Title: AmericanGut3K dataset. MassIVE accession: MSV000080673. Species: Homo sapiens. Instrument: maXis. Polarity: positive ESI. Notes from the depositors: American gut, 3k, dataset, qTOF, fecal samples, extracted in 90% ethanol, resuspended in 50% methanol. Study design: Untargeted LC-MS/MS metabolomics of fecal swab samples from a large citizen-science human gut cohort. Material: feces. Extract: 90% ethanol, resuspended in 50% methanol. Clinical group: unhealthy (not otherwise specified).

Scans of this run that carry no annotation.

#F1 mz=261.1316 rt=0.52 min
strong (>30%): 261.1308
medium (5-30%): 154.0539 192.9858 200.0717 201.9494 218.9577 220.9637 257.0064

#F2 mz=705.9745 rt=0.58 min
strong (>30%): 644.0116 705.9750
medium (5-30%): 84.0834 226.9192 272.9388 324.8615 406.9270 431.9223 484.8340 496.7834 497.9508 497.9961 538.0143 582.9115 602.0249 603.0342 637.9384 637.9862 643.8279 644.9968
weak (<5%): 333.9336 374.9695

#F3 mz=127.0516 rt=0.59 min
strong (>30%): 84.9597 127.0503
medium (5-30%): 84.0796 102.9712 110.0267

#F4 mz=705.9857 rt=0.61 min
strong (>30%): 602.0284 644.0119
medium (5-30%): 252.9305 279.0008 311.9600 344.0961 368.9324 448.0764 455.9942 543.3773 607.0848 622.0341 628.8060 639.9542 645.0226 683.4901 685.9709 705.9870
weak (<5%): 159.0704 378.7117 393.9704 646.0148

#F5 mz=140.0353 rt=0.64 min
strong (>30%): 140.0344
medium (5-30%): 96.0773 116.9666
weak (<5%): 84.9514 95.9714 115.9683 122.0229 126.9630

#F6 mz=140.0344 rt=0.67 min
strong (>30%): 140.0356
medium (5-30%): 122.0664
weak (<5%): 80.9435 98.9750 111.9651 113.9672 115.9992 122.0195 123.0695 135.0069 135.9600 136.9550

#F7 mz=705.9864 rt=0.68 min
strong (>30%): 644.0062
medium (5-30%): 189.0238 307.7898 381.8332 386.7800 401.0497 413.9774 431.1030 455.9656 518.0275 553.0313 557.0488 582.0090 591.1327 602.0233 622.0306 627.7773 641.0263 645.0087 645.6830 662.6500 685.9817

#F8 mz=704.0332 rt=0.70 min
strong (>30%): 644.0094
medium (5-30%): 258.0244 287.9499 331.9587 340.3281 394.9427 405.2789 426.5057 430.7875 433.9932 455.9879 531.0258 535.3994 556.4989 582.0166 602.0139 622.0400 641.0070 644.7214 645.0165 650.8708 685.9720

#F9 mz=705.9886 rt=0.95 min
strong (>30%): 644.0167
medium (5-30%): 84.9074 86.0936 310.9197 312.1223 356.7846 372.9360 447.9255 539.0277 582.0655 601.9436 602.0276 603.0295 604.8988 611.9068 620.7095 622.0157 638.9747 643.9648 645.0065 679.3109 685.9868

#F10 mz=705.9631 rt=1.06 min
strong (>30%): 644.0115
medium (5-30%): 160.0328 188.9544 202.9802 228.9271 251.9193 257.0898 371.2706 398.0327 436.1082 438.3682 518.0079 540.0128 582.0104 602.0208 603.0109 645.0139 657.9582 673.3517 677.9985 686.2915 686.9601

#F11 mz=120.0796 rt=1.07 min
strong (>30%): 120.0805
medium (5-30%): 78.9859 103.0552 118.0145 118.0680 118.0817

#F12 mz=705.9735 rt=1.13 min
strong (>30%): 644.0132 705.9792
medium (5-30%): 84.0817 372.9258 602.0388 622.0444 639.9778 643.8159 643.8932 645.0129
weak (<5%): 326.0162 352.9263 450.9475 507.5923 538.0077 573.9276 619.9701 635.8370 637.9888

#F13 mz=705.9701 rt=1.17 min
strong (>30%): 644.0125
medium (5-30%): 88.1087 117.0563 254.9290 258.9302 373.9545 379.9887 384.9521 393.9669 437.9762 455.8849 477.9895 493.9472 508.5457 518.9934 528.0511 540.0035 582.0117 591.8526 602.0197 602.0983 685.9788

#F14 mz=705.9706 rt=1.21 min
strong (>30%): 644.0096 705.9803
medium (5-30%): 84.9121 161.0142 290.0060 304.9344 333.3410 335.0594 343.1933 471.7969 507.9704 522.0032 531.7363 561.0375 562.0222 582.0052 594.7843 602.0171 603.0627 643.8275 644.1183 645.0164

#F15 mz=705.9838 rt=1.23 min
strong (>30%): 644.0109 705.9789
medium (5-30%): 202.9744 207.9808 353.9676 360.1053 457.4491 476.0050 490.9199 596.0077 602.0253 639.9922 644.9419 645.0125 645.1063
weak (<5%): 84.9088 371.1850 414.9821 457.1885 603.0262 644.6810 669.0068

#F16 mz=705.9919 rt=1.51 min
strong (>30%): 644.0124 705.9834
medium (5-30%): 84.9088 90.0910 133.9396 167.9969 189.0215 247.9405 255.0016 311.9387 331.9557 333.9788 390.7464 400.9441 535.9687 539.9968 602.0221 619.0555 629.4366 633.9032 643.8634 645.0085

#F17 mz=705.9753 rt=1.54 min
strong (>30%): 602.0227 644.0129 705.9738
medium (5-30%): 185.9501 188.1208 286.9353 296.0175 372.9738 383.9055 405.9378 415.9815 530.8087 530.9678 582.0267 582.2258 585.9953 603.0649 622.0523 646.0223 660.8655 684.7604 685.9594

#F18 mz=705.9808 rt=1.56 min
strong (>30%): 644.0136 705.9779
medium (5-30%): 84.9101 160.9869 180.0832 296.9363 331.9582 400.0001 431.0467 438.9712 458.9870 469.9359 575.8514 582.0176 602.0083 604.0248 644.9760 645.0273 667.7483 685.9560 686.9747

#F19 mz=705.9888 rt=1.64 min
strong (>30%): 644.0114
medium (5-30%): 296.9344 309.0140 310.9999 365.8969 414.7792 417.7952 443.0621 522.0034 537.9255 562.0183 602.0303 602.1574 603.0291 622.0341 637.9735 644.4670 645.0191 660.7095 677.9949 687.9672 703.2263

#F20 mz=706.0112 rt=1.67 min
strong (>30%): 602.0268 644.0150
medium (5-30%): 287.9508 296.7997 331.9499 348.1383 393.0048 393.9638 432.9708 440.2885 456.9816 460.1311 498.7853 521.9149 529.8180 591.7754 592.7181 596.7834 603.0075 603.0457 608.8320 645.0245

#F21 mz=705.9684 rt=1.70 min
strong (>30%): 644.0093
medium (5-30%): 84.0770 168.9712 367.0995 415.0267 416.4382 419.1070 455.9430 540.9881 562.0062 571.9487 577.9569 582.0263 583.0751 601.9024 602.0325 621.8221 624.9338 645.0103 646.0160 683.9949 685.9598

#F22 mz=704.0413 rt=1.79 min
strong (>30%): 644.0083
medium (5-30%): 225.9166 289.9512 321.2015 333.8165 411.8557 428.6765 430.9660 456.9903 464.7749 501.6576 516.2190 558.4783 573.2336 582.0171 602.0278 613.5336 638.0627 638.8406 645.0135 646.0199
weak (<5%): 399.9578

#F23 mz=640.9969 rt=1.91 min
strong (>30%): 258.9427 306.0586 311.9655 414.1445 500.8966 641.0041
medium (5-30%): 206.9629 248.9913 332.9277 355.1892 448.7190 461.0080 512.0739 551.9655 603.0342

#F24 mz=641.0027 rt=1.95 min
strong (>30%): 435.9815 441.1762 641.0027
medium (5-30%): 183.9503 262.9256 269.9781 298.8845 309.9450 310.9623 313.9305 333.0660 356.0623 372.9398 402.8654 435.0004 527.9392 540.0173 542.0419 557.4194 581.9979 601.9794 626.8179

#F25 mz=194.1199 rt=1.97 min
strong (>30%): 194.1195
medium (5-30%): 89.0589 108.0508 134.9810 135.0400 136.8961 151.9433 153.0711 164.9453 165.0100 170.9693 171.9896 188.9310

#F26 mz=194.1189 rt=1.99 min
strong (>30%): 135.0445 194.1156
medium (5-30%): 85.1030 89.0611 129.9977 147.0562 152.0307 165.9850 170.9740 174.9600 184.0298

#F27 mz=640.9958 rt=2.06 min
strong (>30%): 602.0125 640.9991
medium (5-30%): 165.9491 234.8671 249.9646 292.9132 303.7867 395.9838 413.7997 414.1453 489.6975 489.8588 493.2207 504.0297 508.1689 520.8609 543.8440 545.1122 545.1516 581.2061 582.0322

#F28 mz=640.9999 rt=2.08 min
strong (>30%): 602.0109 640.9996
medium (5-30%): 166.0063 227.9255 228.9104 252.9411 282.7156 285.9682 289.9995 312.9965 326.0604 348.1367 374.0567 407.0785 455.9917 470.0907 498.2056 509.0360 540.0002 579.1470 582.0821 600.2058

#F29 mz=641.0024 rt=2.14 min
strong (>30%): 438.7208 455.9922 461.4908 462.5087 532.6042 585.0187 590.8362 602.0242
medium (5-30%): 210.9532 246.9861 261.0108 357.9803 373.9669 391.9637 393.9615 412.9724 451.1956 518.0107 528.1331 562.4333 586.2137 604.0212

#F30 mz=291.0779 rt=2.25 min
strong (>30%): 289.0885 291.0797
medium (5-30%): 84.9642 96.0432 133.0125 145.0207 148.0601 151.0524 155.0047 195.0474 202.0836 222.0818 226.2136 247.0891 251.0820 255.0689 265.0956 272.1134 275.0960 276.9283 283.1445 289.0604

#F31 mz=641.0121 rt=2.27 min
strong (>30%): 347.8336 602.0410 641.0056
medium (5-30%): 178.0210 212.9310 266.9404 287.9536 291.9820 387.9148 392.9109 415.0161 426.3463 444.5051 447.0279 462.2139 466.9806 517.5562 537.4052 542.0041 546.1303 599.9539 622.0123

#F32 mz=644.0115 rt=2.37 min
strong (>30%): 640.9985 644.0064
medium (5-30%): 204.9761 223.9786 255.9879 508.5929 562.0048 602.0208
weak (<5%): 274.9294 287.9500 335.0572 339.1771 371.9723 400.3609 411.9774 454.4611 494.8035 518.0017 533.4584 555.1380 574.9882 640.8733

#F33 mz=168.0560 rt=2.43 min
strong (>30%): 84.9590 168.0549
medium (5-30%): 89.0574 117.0429 120.0474 121.9700 125.9798 126.0474 139.0531 143.9959 145.0185 148.0626 148.0897 151.0207 151.0984 155.0452 166.0660
weak (<5%): 135.0466

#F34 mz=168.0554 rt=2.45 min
strong (>30%): 168.0548
medium (5-30%): 84.9614 85.0284 90.9467 123.1212 126.0467 139.0534 144.9591 145.0196
weak (<5%): 136.9481 149.0978 151.0042

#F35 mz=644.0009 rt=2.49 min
strong (>30%): 126.0537 177.1280 248.9079 402.8499 460.9814 537.7928 602.0336 639.9847 641.0004
medium (5-30%): 205.0153 221.9757 242.9281 250.1665 271.9783 307.1134 342.0097 418.4035 497.1616 552.9080 587.0329 614.1239 630.3037

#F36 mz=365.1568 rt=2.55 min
strong (>30%): 363.1625
medium (5-30%): 305.1591 306.1595 365.1610

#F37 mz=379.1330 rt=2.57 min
strong (>30%): 377.1425 379.1316
medium (5-30%): 189.0410 277.0993 319.1375 320.1400
weak (<5%): 271.7957

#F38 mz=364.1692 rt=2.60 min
strong (>30%): 305.1558 364.1645
medium (5-30%): 82.0272 139.0167 177.0207 179.0274 183.9472 217.0347 245.0887 250.0932 250.9077 255.8480 262.0762 269.0969 277.0857 312.0708 322.0332 337.0716 346.9033 348.2454 348.8672 355.7579

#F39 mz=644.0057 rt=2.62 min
strong (>30%): 644.0089
medium (5-30%): 80.9457 222.9967 298.9604 320.9282 363.0545 444.9264 460.9872 475.1524 532.9408 558.6306 571.0378 602.0296 603.0272 607.4215 637.8967 640.9999 641.5013 641.9939
weak (<5%): 309.1436 398.3425 607.2770

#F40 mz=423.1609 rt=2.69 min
strong (>30%): 421.1708 423.1615
medium (5-30%): 233.0714 321.1211 329.3813 363.1631 421.1198
weak (<5%): 291.0410 331.2124 365.8391

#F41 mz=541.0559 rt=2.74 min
strong (>30%): 156.0123 271.0316
medium (5-30%): 272.0322 273.0274

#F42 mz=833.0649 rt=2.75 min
strong (>30%): 293.0134
medium (5-30%): 294.0172 295.0106 563.0369 565.0326
weak (<5%): 564.0443

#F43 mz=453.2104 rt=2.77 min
strong (>30%): 453.2117
medium (5-30%): 284.2175 451.2165
weak (<5%): 114.0559 141.0282 173.9991 187.9451 202.0150 208.7588 210.0655 233.0682 249.8448 269.8557 354.9908 364.0338 368.4418 387.0208 400.0485 412.4561 413.1607 422.9831 451.5382

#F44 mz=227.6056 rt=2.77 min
strong (>30%): 145.0132 181.0734 182.0796 199.0848 205.0905 209.0745
medium (5-30%): 104.0002 117.9745 118.0733 133.0632 139.0568 164.9424 169.9835 177.0521 181.8541 183.0760 200.0874 201.0894 207.0561 208.0602 209.0412 212.1134

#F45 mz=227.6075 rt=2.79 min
strong (>30%): 89.0601 121.1034 122.0742 124.0783 127.0529 145.0132 154.9390 161.0631 163.0229 167.0699 174.0776 181.0758 182.9113 183.0764 185.0980 186.9591 189.0462 193.1244 199.0849 203.9571 205.0885 205.9784

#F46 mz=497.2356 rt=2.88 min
strong (>30%): 497.2376
medium (5-30%): 495.2423
weak (<5%): 113.1174 133.0886 161.0049 220.1008 240.0347 243.0401 249.0511 271.1118 273.1683 281.0322 281.1143 282.9587 291.0866 335.1558 339.1851 349.8195 351.3228 403.0742 460.5115 475.0689

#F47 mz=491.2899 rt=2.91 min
strong (>30%): 103.0397 473.2607
medium (5-30%): 89.0609 133.0869 147.0663 177.1129 191.0864 221.1406 235.1206 265.1662 385.2105 437.2295 455.2441 474.2620 475.2645 491.2880

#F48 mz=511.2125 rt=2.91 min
strong (>30%): 509.2228 511.2099
medium (5-30%): 110.0959 153.0911 198.0349 207.0506 232.8691 271.1526 278.9711 345.2271 348.2741 405.9391 409.9463 451.2052 462.0206 471.5201 489.1133 494.0815 498.6076 509.2868 509.6998
weak (<5%): 393.2001

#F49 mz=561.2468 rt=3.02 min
strong (>30%): 561.2453
medium (5-30%): 171.0644 207.0247 235.1108 276.1051 319.1053 324.0758 327.1313 353.0962 385.2751 388.1294 444.1542 458.1397 461.0218 461.2456 493.1605 503.5356 507.7905
weak (<5%): 159.0818 322.9531 417.0781 523.0464

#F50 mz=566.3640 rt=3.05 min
strong (>30%): 547.3339 564.3596
medium (5-30%): 89.0606 133.0862 177.1114 548.3374 566.3698
weak (<5%): 134.0915 221.1385

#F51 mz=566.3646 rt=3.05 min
strong (>30%): 547.3334 564.3599
medium (5-30%): 89.0604 133.0850 177.1131 221.1394 548.3358
weak (<5%): 566.3654

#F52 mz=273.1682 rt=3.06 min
strong (>30%): 95.0795 115.0431 132.9632 133.0817 140.9965 146.0960 161.0028 189.1178 194.9454 195.0264 239.0767 254.0558 254.2467
medium (5-30%): 154.9977

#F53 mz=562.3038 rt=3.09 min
strong (>30%): 89.0615 133.0868 177.1120 547.3314
medium (5-30%): 103.0400 131.0697 133.0669 175.1048 191.0936 207.1254 251.1630 327.1964 353.2134 392.7115 426.1711 441.1932 489.0276 492.4380 499.2678 548.3282 554.7348 562.3022

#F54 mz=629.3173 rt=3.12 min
strong (>30%): 629.3158
medium (5-30%): 121.9594 133.1006 178.9765 185.1394 186.1093 256.8925 296.9138 432.4877 450.0803 462.4629 464.5699 468.8886 492.3108 498.1446 523.4792 525.0301 616.8254 617.3212 622.0228 626.0624 627.3210

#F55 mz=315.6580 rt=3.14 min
strong (>30%): 89.0600 98.9865 109.1016 154.0833 166.0942 181.0371 196.0843 222.1148 250.0665 272.1566 294.1565 303.1091 307.1748 315.6570
medium (5-30%): 163.0279 183.0848 205.0866 206.0235 210.8969 271.1371 277.1089 290.2150

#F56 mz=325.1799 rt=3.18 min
strong (>30%): 136.0751 164.0711 182.0810
medium (5-30%): 133.0819 137.0818 146.0934 153.0655 160.9557 183.0775 216.9936 227.0519 289.0657 291.0917 297.8622 320.0241
weak (<5%): 139.0381 183.0478 306.9655 323.1812

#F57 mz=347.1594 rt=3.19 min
strong (>30%): 347.1581
medium (5-30%): 134.9692 202.0580 204.0730 213.0986 223.1043 255.1444 256.0432 264.9492 273.1187 277.1432 298.7348 309.0011 312.1664 313.1157 317.0363 330.9891 334.0670 334.0961
weak (<5%): 131.0857 143.9971 283.1605

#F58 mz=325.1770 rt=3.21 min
strong (>30%): 136.0772 164.0699 182.0824
medium (5-30%): 126.0900 165.0701 183.0831
weak (<5%): 114.9236 133.0862 196.0926 197.1916 229.1032 255.0501 273.8772

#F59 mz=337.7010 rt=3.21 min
strong (>30%): 89.0600 144.0774 188.1003 210.1099
medium (5-30%): 122.0664 128.0693 134.0886 145.0567 151.0658 161.0647 164.0494 166.0833 177.1155 186.0876 195.1353 207.0537 309.1920 313.0381 315.1584 319.6853 329.6922 334.9000

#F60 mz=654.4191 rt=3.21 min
strong (>30%): 89.0605 133.0875 652.4108
medium (5-30%): 232.0530 602.0226 635.3806 636.3780 654.4130
weak (<5%): 332.8925 633.2805

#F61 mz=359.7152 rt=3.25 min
strong (>30%): 89.0587 133.0855 144.0771 166.0914 188.1057 232.1311 351.1988
medium (5-30%): 90.0630 134.0912 153.0678 177.1110 177.1297 189.0460 199.1252 211.1223 221.1359 254.1436 272.9138 315.0801 321.1156 329.6940 351.7036

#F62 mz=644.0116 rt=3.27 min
strong (>30%): 644.0099
medium (5-30%): 217.0512 234.9914 251.0517 310.0078 366.7647 366.8650 395.0051 465.0549 476.9514 483.1555 505.2284 538.4659 559.1163 562.0225 602.0189 610.1603 630.2565 641.0068 641.3582 641.4931 642.0043

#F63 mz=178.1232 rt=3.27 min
strong (>30%): 178.1254
medium (5-30%): 91.0537 139.0183 146.0511
weak (<5%): 119.0483
